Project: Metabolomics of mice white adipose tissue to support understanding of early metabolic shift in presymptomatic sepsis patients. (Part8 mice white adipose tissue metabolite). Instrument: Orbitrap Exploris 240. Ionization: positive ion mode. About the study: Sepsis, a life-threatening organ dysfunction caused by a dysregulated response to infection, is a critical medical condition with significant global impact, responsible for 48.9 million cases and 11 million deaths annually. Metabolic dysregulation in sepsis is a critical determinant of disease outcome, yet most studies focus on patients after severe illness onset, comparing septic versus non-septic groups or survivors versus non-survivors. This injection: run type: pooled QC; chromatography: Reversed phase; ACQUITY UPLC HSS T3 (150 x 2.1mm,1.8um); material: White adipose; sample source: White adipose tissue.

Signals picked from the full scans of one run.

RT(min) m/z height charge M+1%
6.16 352.187 1.3e5 - -
6.16 336.232 1.2e5 - -
6.16 262.119 1.1e5 - -
6.16 320.162 7.7e4 - -
6.17 229.155 5.3e5 1 13
6.17 387.272 3.9e5 - -
6.17 302.219 3.9e5 - -
6.17 295.165 3.4e5 - -
6.17 388.234 2.2e5 - -
6.17 435.271 1.9e5 - -
6.17 282.170 1.7e5 - -
6.17 179.128 1.6e5 - -
6.17 387.296 1.4e5 - -
6.17 334.479 7.9e4 - -
6.18 532.061 6.4e5 - -
6.18 612.665 5.1e5 3 110
6.18 368.229 4.9e5 - -
6.18 574.617 4.1e5 3 86
6.18 156.180 3.7e5 - -
6.18 546.609 2.7e5 3 91
6.18 715.738 2.0e5 - -
6.18 621.058 2.0e5 - -
6.18 726.050 1.7e5 - -
6.18 726.718 1.3e5 - -
6.18 827.406 1.3e5 3 175
6.18 554.797 1.3e5 - -
6.18 716.073 1.2e5 - -
6.18 667.951 1.1e5 2 89
6.18 446.305 8.9e4 - -
6.18 184.144 8.5e4 - -
6.18 322.915 8.1e4 - -
6.19 209.138 4.4e5 - -
6.19 144.065 2.0e5 - -
6.19 542.320 1.2e5 - -
6.19 177.076 8.8e4 - -
6.19 200.061 8.1e4 - -
6.20 410.719 6.5e5 2 34
6.20 546.036 3.6e5 - -
6.20 636.874 3.3e5 3 72
6.20 166.086 3.0e5 - -
6.20 274.176 2.2e5 - -
6.20 472.769 1.9e5 - -
6.20 296.158 1.8e5 - -
6.20 661.634 1.5e5 3 100
6.20 185.128 1.3e5 - -
6.20 259.106 1.1e5 - -
6.20 332.127 1.0e5 - -
6.20 289.116 1.0e5 - -
6.21 639.378 5.3e5 - -
6.21 569.312 5.1e5 2 59
6.21 639.210 5.0e5 3 75
6.21 548.182 4.0e5 - -
6.21 637.042 3.7e5 - -
6.21 767.052 3.7e5 - -
6.21 766.851 3.5e5 - -
6.21 548.325 3.1e5 - -
6.21 548.039 3.1e5 - -
6.21 546.179 2.9e5 - -
6.21 764.048 2.8e5 - -
6.21 639.712 2.6e5 - -
6.21 546.323 2.4e5 - -
6.21 639.043 2.4e5 - -
6.21 171.115 2.2e5 - -
6.21 764.450 2.2e5 - -
6.21 479.660 1.8e5 - -
6.21 637.375 1.8e5 - -
6.21 958.562 1.7e5 - -
6.21 764.248 1.6e5 - -
6.21 373.245 1.6e5 - -
6.21 958.312 1.5e5 2 65
6.21 109.101 1.5e5 - -
6.21 168.099 1.5e5 - -
6.21 478.033 1.5e5 - -
6.21 479.910 1.4e5 - -
6.21 767.453 1.3e5 - -
6.21 477.908 1.2e5 - -
6.21 479.534 9.4e4 - -
6.21 767.652 7.9e4 - -
6.22 457.254 5.1e5 3 66
6.22 394.197 4.2e5 - -
6.22 407.265 3.6e5 - -
6.22 374.238 2.7e5 - -
6.22 472.240 2.6e5 - -
6.22 593.345 2.6e5 3 83
6.22 550.184 2.1e5 - -
6.22 479.785 2.0e5 - -
6.22 357.212 1.8e5 - -
6.22 547.895 1.8e5 - -
6.22 173.081 1.6e5 - -
6.22 73.065 1.6e5 - -
6.22 462.890 1.5e5 3 83
6.22 548.468 1.5e5 - -
6.22 305.157 1.5e5 - -
6.22 480.036 1.2e5 - -
6.22 481.537 1.2e5 - -
6.22 120.102 8.4e4 - -
6.22 550.471 7.1e4 - -
6.22 205.988 6.9e4 - -
6.23 534.813 7.6e5 2 80
6.23 712.748 5.0e5 3 136
